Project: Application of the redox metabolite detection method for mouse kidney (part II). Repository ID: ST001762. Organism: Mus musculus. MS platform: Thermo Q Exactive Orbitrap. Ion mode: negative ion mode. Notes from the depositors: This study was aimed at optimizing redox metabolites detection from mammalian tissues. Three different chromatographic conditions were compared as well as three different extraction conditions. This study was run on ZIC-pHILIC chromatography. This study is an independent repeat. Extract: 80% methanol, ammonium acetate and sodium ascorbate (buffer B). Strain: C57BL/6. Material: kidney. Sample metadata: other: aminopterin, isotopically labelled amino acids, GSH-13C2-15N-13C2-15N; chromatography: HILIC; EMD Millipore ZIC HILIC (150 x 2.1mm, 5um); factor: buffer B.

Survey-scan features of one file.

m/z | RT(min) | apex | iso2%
156.943 | 0.28 | 6.4e4 | -
232.925 | 0.38 | 6.8e4 | -
294.904 | 0.40 | 7.6e4 | -
98.025 | 0.43 | 6.1e4 | -
137.036 | 0.43 | 5.1e4 | -
156.943 | 0.45 | 7.1e4 | -
89.024 | 0.48 | 3.6e5 | -
88.004 | 0.48 | 1.0e5 | -
96.977 | 0.58 | 2.4e5 | -
94.984 | 0.58 | 4.8e4 | -
258.921 | 0.75 | 1.3e5 | -
169.992 | 0.75 | 6.3e4 | -
314.887 | 0.75 | 5.0e4 | -
232.925 | 0.78 | 1.1e5 | -
238.128 | 0.80 | 6.5e4 | -
122.968 | 0.83 | 4.0e5 | -
416.842 | 0.83 | 5.1e4 | -
206.047 | 0.83 | 4.6e4 | -
156.943 | 0.93 | 6.6e4 | -
92.022 | 0.98 | 5.7e4 | -
89.024 | 1.03 | 3.6e5 | -
114.936 | 1.03 | 1.6e5 | -
94.984 | 1.03 | 4.8e4 | -
426.860 | 1.03 | 4.7e4 | -
105.936 | 1.05 | 2.1e5 | -
222.915 | 1.05 | 6.7e4 | -
297.917 | 1.05 | 5.6e4 | -
95.980 | 1.08 | 3.8e5 | -
232.925 | 1.08 | 1.1e5 | -
111.009 | 1.08 | 7.4e4 | -
173.957 | 1.08 | 5.6e4 | -
156.943 | 1.15 | 8.3e4 | -
74.994 | 1.15 | 4.6e4 | -
114.936 | 1.18 | 1.5e5 | -
232.925 | 1.30 | 8.9e4 | -
96.977 | 1.33 | 2.7e5 | -
260.929 | 1.33 | 5.9e4 | -
114.936 | 1.35 | 1.6e5 | -
73.029 | 1.38 | 2.7e5 | -
154.947 | 1.45 | 6.6e4 | -
